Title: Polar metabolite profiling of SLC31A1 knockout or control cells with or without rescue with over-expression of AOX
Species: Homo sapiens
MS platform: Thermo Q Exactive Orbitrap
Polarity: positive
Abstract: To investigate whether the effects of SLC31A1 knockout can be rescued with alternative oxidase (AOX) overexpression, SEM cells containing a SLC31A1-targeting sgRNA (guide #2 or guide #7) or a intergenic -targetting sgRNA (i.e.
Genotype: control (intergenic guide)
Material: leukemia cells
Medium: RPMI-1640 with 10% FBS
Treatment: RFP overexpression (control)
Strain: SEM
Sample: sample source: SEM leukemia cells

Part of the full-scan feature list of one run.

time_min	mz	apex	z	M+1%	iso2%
8.63	251.124	2.7e5	-	-	-
8.63	294.109	2.6e5	-	-	-
8.63	173.201	2.3e5	-	-	-
8.63	463.088	2.0e5	-	-	-
8.63	71.073	1.3e5	-	-	-
8.63	526.140	1.0e5	-	-	-
8.63	362.083	1.0e5	-	-	-
8.63	305.097	9.5e4	-	-	-
8.63	688.106	8.0e4	-	-	-
8.63	505.119	6.6e4	-	-	-
8.63	296.065	6.3e4	-	-	-
8.63	165.051	5.5e4	-	-	-
8.65	98.984	2.4e5	-	-	-
8.65	86.096	1.8e5	-	-	-
8.65	164.067	1.8e5	-	-	-
8.65	284.105	1.3e5	-	-	-
8.65	432.142	1.1e5	-	-	-
8.65	166.063	7.6e4	-	-	-
8.65	444.378	7.1e4	-	-	-
8.65	393.290	6.5e4	-	-	-
8.65	158.165	6.0e4	-	-	-
8.65	140.126	5.6e4	-	-	-
8.68	164.091	2.6e5	-	-	-
8.68	287.076	1.3e5	-	-	-
8.68	290.134	9.3e4	-	-	-
8.68	131.082	7.4e4	-	-	-
8.68	475.047	6.6e4	-	-	-
8.68	141.139	6.6e4	-	-	-
8.68	498.145	5.4e4	-	-	-
8.70	442.128	3.2e5	-	-	-
8.70	430.107	2.8e5	-	-	-
8.70	258.128	2.7e5	-	-	-
8.70	105.110	2.7e5	-	-	-
8.70	258.223	2.1e5	-	-	-
8.70	315.068	1.9e5	-	-	-
8.70	403.083	1.7e5	-	-	-
8.70	258.132	1.6e5	-	-	-
8.70	480.115	1.5e5	-	-	-
8.70	389.028	1.1e5	-	-	-
8.70	372.057	1.0e5	-	-	-
